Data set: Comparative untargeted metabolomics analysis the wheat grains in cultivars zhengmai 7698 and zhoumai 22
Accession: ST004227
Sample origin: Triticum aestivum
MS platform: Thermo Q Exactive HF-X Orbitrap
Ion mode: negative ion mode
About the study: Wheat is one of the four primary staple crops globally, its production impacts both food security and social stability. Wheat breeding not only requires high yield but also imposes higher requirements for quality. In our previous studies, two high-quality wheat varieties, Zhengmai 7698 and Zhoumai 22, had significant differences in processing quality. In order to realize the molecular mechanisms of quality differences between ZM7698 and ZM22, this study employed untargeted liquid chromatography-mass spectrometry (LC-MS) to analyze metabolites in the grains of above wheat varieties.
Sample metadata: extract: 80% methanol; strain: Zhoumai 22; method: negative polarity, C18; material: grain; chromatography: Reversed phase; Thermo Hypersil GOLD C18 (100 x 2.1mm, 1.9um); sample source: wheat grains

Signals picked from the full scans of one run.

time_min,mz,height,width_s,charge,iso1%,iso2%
7.32,355.1188,1.6e6,4,-,-,-
7.35,293.1730,2.8e6,4,1,18,-
7.35,356.2443,1.5e6,6,-,-,-
7.36,271.1916,4.4e6,4,1,17,-
7.37,347.2593,1.3e6,5,-,-,-
7.39,215.1649,8.7e6,4,1,12,-
7.39,283.1528,5.3e6,4,1,16,-
7.39,447.3120,1.7e6,4,1,25,-
7.41,389.2812,2.3e6,5,1,26,-
7.42,267.1967,3.5e6,5,1,19,-
7.42,341.2699,1.8e6,4,-,-,-
7.43,315.2542,6.6e6,5,1,21,-
7.43,383.2420,1.7e6,5,-,-,-
7.44,468.9706,4.7e6,4,1,10,-
7.44,381.2649,1.6e6,4,-,-,-
7.44,164.9265,1.4e6,85,-,-,-
7.44,369.2284,1.4e6,4,-,-,-
7.45,512.9605,2.0e6,4,-,-,-
7.46,377.1945,1.3e6,9,-,-,-
7.48,487.3069,2.4e6,16,1,31,-
7.48,403.2970,1.5e6,5,-,-,-
7.49,475.2703,2.6e6,5,1,33,-
7.50,597.1676,3.0e6,7,1,29,-
7.50,665.1555,2.5e6,5,1,34,-
7.50,431.2653,1.7e6,5,-,-,-
7.50,801.1304,1.4e6,6,1,39,-
7.51,643.1733,3.5e6,5,1,30,-
7.51,733.1428,2.1e6,6,1,33,-
7.51,569.1686,1.5e6,5,-,-,-
7.52,291.1968,9.7e6,7,1,19,-
7.52,347.2229,5.5e6,4,1,22,-
7.52,415.2705,4.5e6,5,1,25,12
7.52,337.1998,2.3e6,5,-,-,-
7.52,804.4823,1.9e6,56,-,-,-
7.52,373.0452,1.7e6,5,1,38,-
7.52,359.1842,1.6e6,5,-,-,-
7.52,270.2158,1.4e6,5,-,-,-
7.53,833.5198,2.9e6,83,1,44,-
7.55,429.1872,5.6e6,5,1,21,-
7.55,497.1747,3.4e6,7,1,24,-
